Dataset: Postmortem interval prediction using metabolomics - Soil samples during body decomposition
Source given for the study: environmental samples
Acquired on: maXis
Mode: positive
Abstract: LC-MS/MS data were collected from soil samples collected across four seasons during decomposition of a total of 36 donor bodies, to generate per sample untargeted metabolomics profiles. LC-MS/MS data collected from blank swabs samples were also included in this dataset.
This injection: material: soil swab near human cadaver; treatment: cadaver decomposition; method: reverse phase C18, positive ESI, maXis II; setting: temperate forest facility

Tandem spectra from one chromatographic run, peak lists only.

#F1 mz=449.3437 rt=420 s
m/z 255.229, height 100
m/z 256.232, height 16
m/z 257.238, height 4
m/z 447.231, height 8
m/z 447.270, height 23

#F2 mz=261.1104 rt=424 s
m/z 108.109, height 49
m/z 109.092, height 89
m/z 125.097, height 44
m/z 259.072, height 100
m/z 259.108, height 89

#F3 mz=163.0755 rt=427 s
m/z 105.030, height 11
m/z 106.041, height 12
m/z 122.090, height 7
m/z 163.077, height 100

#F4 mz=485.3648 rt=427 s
m/z 227.191, height 8
m/z 231.175, height 9
m/z 233.078, height 8
m/z 241.197, height 9
m/z 245.123, height 18
m/z 245.189, height 100
m/z 246.080, height 10
m/z 246.191, height 13
m/z 271.189, height 7
m/z 271.205, height 7
m/z 421.353, height 9
m/z 439.349, height 15
m/z 455.362, height 7
m/z 465.290, height 9
m/z 467.349, height 27
m/z 468.347, height 11
m/z 483.334, height 11
m/z 483.360, height 9

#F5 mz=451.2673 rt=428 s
m/z 98.972, height 40
m/z 105.032, height 33
m/z 119.086, height 43
m/z 205.128, height 41
m/z 209.112, height 38
m/z 227.213, height 29
m/z 233.081, height 30
m/z 247.161, height 22
m/z 255.236, height 100
m/z 277.172, height 21
m/z 313.233, height 24
m/z 323.251, height 26
m/z 395.202, height 21
m/z 404.398, height 26
m/z 434.274, height 19
m/z 449.269, height 47
m/z 449.304, height 57
m/z 449.334, height 31

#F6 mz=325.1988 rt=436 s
m/z 98.978, height 5
m/z 209.155, height 3
m/z 212.251, height 5
m/z 265.222, height 5
m/z 269.062, height 5
m/z 269.253, height 5
m/z 284.140, height 7
m/z 323.165, height 3
m/z 323.260, height 5
m/z 325.197, height 100

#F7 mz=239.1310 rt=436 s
m/z 105.038, height 33
m/z 117.097, height 29
m/z 163.073, height 100
m/z 164.052, height 10
m/z 164.072, height 22

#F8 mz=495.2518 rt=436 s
m/z 113.118, height 3
m/z 117.085, height 4
m/z 171.139, height 3
m/z 201.177, height 4
m/z 229.195, height 4
m/z 255.218, height 3
m/z 255.235, height 4
m/z 256.226, height 3
m/z 261.224, height 3
m/z 313.180, height 4
m/z 337.203, height 4
m/z 439.200, height 9
m/z 440.203, height 5
m/z 441.224, height 3
m/z 476.437, height 3
m/z 493.252, height 4
m/z 493.333, height 11
m/z 495.257, height 100

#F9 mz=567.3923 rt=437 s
m/z 133.080, height 3
m/z 141.095, height 2
m/z 176.136, height 3
m/z 177.114, height 3
m/z 197.076, height 3
m/z 209.124, height 3
m/z 261.117, height 2
m/z 278.184, height 3
m/z 280.153, height 3
m/z 283.258, height 12
m/z 310.062, height 3
m/z 333.212, height 3
m/z 333.244, height 3
m/z 338.098, height 3
m/z 339.118, height 3
m/z 365.138, height 3
m/z 565.345, height 3
m/z 567.388, height 100

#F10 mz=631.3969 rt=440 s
m/z 121.075, height 2
m/z 171.152, height 2
m/z 177.082, height 2
m/z 183.073, height 2
m/z 201.150, height 2
m/z 207.005, height 2
m/z 249.187, height 2
m/z 297.233, height 2
m/z 321.159, height 2
m/z 337.112, height 3
m/z 405.369, height 2
m/z 425.356, height 3
m/z 628.435, height 4
m/z 629.099, height 3
m/z 629.237, height 2
m/z 629.350, height 2
m/z 629.385, height 3
m/z 631.403, height 100

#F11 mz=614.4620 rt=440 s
m/z 125.096, height 4
m/z 203.075, height 4
m/z 203.100, height 4
m/z 227.189, height 5
m/z 253.203, height 4
m/z 255.232, height 8
m/z 263.131, height 4
m/z 303.095, height 4
m/z 310.275, height 4
m/z 409.344, height 5
m/z 481.320, height 4
m/z 561.245, height 4
m/z 595.241, height 4
m/z 597.463, height 4
m/z 611.417, height 14
m/z 612.346, height 5
m/z 612.428, height 9
m/z 614.457, height 100

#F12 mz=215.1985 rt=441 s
m/z 103.055, height 1
m/z 117.097, height 3
m/z 173.134, height 3
m/z 215.198, height 100

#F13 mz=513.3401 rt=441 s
m/z 117.094, height 2
m/z 155.076, height 3
m/z 175.154, height 2
m/z 211.129, height 3
m/z 227.167, height 2
m/z 228.211, height 3
m/z 259.015, height 2
m/z 261.119, height 2
m/z 283.206, height 4
m/z 283.266, height 8
m/z 326.205, height 2
m/z 338.176, height 3
m/z 451.324, height 3
m/z 465.359, height 2
m/z 495.253, height 2
m/z 510.387, height 2
m/z 511.331, height 2
m/z 513.336, height 100

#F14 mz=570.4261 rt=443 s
m/z 133.082, height 5
m/z 178.119, height 4
m/z 208.204, height 4
m/z 227.193, height 7
m/z 256.231, height 4
m/z 261.116, height 4
m/z 261.130, height 4
m/z 269.168, height 3
m/z 309.273, height 11
m/z 366.130, height 3
m/z 368.365, height 3
m/z 430.787, height 3
m/z 505.301, height 3
m/z 553.417, height 3
m/z 567.387, height 4
m/z 568.406, height 6
m/z 568.454, height 3
m/z 570.433, height 100

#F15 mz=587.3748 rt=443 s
m/z 163.020, height 6
m/z 171.136, height 5
m/z 175.087, height 6
m/z 227.044, height 5
m/z 227.197, height 7
m/z 240.145, height 5
m/z 255.190, height 7
m/z 255.234, height 6
m/z 261.095, height 6
m/z 268.057, height 5
m/z 317.133, height 6
m/z 357.257, height 5
m/z 365.125, height 6
m/z 411.263, height 6
m/z 533.419, height 6
m/z 584.387, height 6
m/z 585.378, height 13
m/z 587.372, height 100

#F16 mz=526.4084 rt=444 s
m/z 98.978, height 7
m/z 170.102, height 8
m/z 172.146, height 7
m/z 183.104, height 9
m/z 201.169, height 6
m/z 227.202, height 10
m/z 233.061, height 8
m/z 233.174, height 11
m/z 297.175, height 7
m/z 309.279, height 25
m/z 311.307, height 12
m/z 318.155, height 6
m/z 353.216, height 9
m/z 357.281, height 6
m/z 406.195, height 7
m/z 482.344, height 7
m/z 509.354, height 7
m/z 526.402, height 100

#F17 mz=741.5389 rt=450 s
m/z 177.111, height 10
m/z 178.104, height 5
m/z 201.110, height 4
m/z 283.181, height 5
m/z 283.263, height 100
m/z 284.263, height 13
m/z 285.274, height 6
m/z 309.188, height 6
m/z 393.321, height 4
m/z 415.323, height 4
m/z 460.284, height 4
m/z 478.378, height 3
m/z 675.468, height 29
m/z 676.427, height 5
m/z 676.468, height 6
m/z 737.499, height 4
m/z 738.622, height 3
m/z 739.453, height 6

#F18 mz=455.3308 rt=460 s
m/z 127.113, height 4
m/z 150.132, height 3
m/z 170.156, height 9
m/z 171.139, height 4
m/z 181.104, height 4
m/z 191.179, height 4
m/z 200.165, height 3
m/z 203.182, height 8
m/z 226.214, height 14
m/z 235.174, height 3
m/z 297.237, height 6
m/z 350.251, height 3
m/z 369.275, height 3
m/z 395.233, height 5
m/z 396.360, height 5
m/z 435.322, height 5
m/z 453.366, height 13
m/z 455.328, height 100

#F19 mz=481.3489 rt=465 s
m/z 93.069, height 4
m/z 105.069, height 4
m/z 109.102, height 5
m/z 121.099, height 5
m/z 123.120, height 3
m/z 139.110, height 3
m/z 179.005, height 3
m/z 219.047, height 3
m/z 227.180, height 3
m/z 237.229, height 3
m/z 284.270, height 3
m/z 295.225, height 4
m/z 313.259, height 4
m/z 423.360, height 3
m/z 479.217, height 4
m/z 479.270, height 5
m/z 479.351, height 5
m/z 481.346, height 100

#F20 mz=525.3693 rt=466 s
m/z 125.099, height 12
m/z 133.088, height 8
m/z 175.156, height 6
m/z 187.150, height 8
m/z 201.165, height 6
m/z 227.183, height 6
m/z 229.199, height 12
m/z 245.144, height 6
m/z 289.210, height 11
m/z 295.227, height 7
m/z 313.245, height 20
m/z 421.343, height 5
m/z 439.359, height 6
m/z 467.338, height 9
m/z 485.383, height 8
m/z 511.372, height 8
m/z 523.350, height 37
m/z 525.370, height 100

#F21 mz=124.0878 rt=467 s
m/z 123.116, height 14
m/z 124.044, height 14
m/z 124.071, height 34
m/z 124.090, height 100

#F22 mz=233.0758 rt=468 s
m/z 215.163, height 2
m/z 233.077, height 100

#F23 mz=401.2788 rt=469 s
m/z 109.101, height 2
m/z 111.082, height 2
m/z 134.076, height 2
m/z 163.037, height 1
m/z 191.137, height 2
m/z 228.178, height 2
m/z 233.079, height 1
m/z 261.111, height 4
m/z 262.119, height 1
m/z 323.177, height 1
m/z 354.239, height 1
m/z 399.059, height 1
m/z 399.297, height 3
m/z 401.276, height 100

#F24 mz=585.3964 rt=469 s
m/z 159.116, height 1
m/z 171.141, height 1
m/z 177.153, height 1
m/z 193.110, height 1
m/z 271.207, height 1
m/z 283.261, height 1
m/z 385.303, height 1
m/z 397.171, height 1
m/z 411.139, height 1
m/z 411.329, height 1
m/z 413.252, height 2
m/z 582.368, height 1
m/z 582.441, height 3
m/z 583.315, height 1
m/z 583.367, height 1
m/z 583.428, height 2
m/z 583.815, height 1
m/z 585.393, height 100

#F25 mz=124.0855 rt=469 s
m/z 123.094, height 13
m/z 124.087, height 100

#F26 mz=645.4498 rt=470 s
m/z 176.102, height 2
m/z 213.146, height 3
m/z 215.136, height 3
m/z 253.015, height 2
m/z 255.231, height 4
m/z 265.133, height 3
m/z 267.144, height 4
m/z 268.145, height 4
m/z 349.237, height 3
m/z 367.193, height 3
m/z 375.210, height 3
m/z 410.187, height 3
m/z 414.257, height 3
m/z 497.154, height 3
m/z 499.229, height 3
m/z 579.447, height 3
m/z 643.415, height 5
m/z 645.449, height 100

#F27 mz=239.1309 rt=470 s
m/z 94.931, height 20
m/z 98.981, height 100
m/z 105.026, height 25
m/z 117.088, height 8
m/z 163.052, height 13
m/z 163.071, height 68
m/z 164.077, height 18

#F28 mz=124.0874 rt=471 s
m/z 107.073, height 13
m/z 124.086, height 100

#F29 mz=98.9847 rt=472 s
m/z 80.978, height 11
m/z 98.984, height 100

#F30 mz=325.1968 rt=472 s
m/z 95.079, height 8
m/z 97.092, height 3
m/z 98.986, height 6
m/z 111.117, height 9
m/z 143.107, height 4
m/z 157.110, height 5
m/z 167.144, height 7
m/z 174.091, height 6
m/z 185.147, height 4
m/z 204.085, height 6
m/z 224.210, height 12
m/z 251.265, height 5
m/z 265.261, height 11
m/z 294.301, height 8
m/z 295.237, height 4
m/z 323.175, height 5
m/z 323.196, height 5
m/z 325.198, height 100
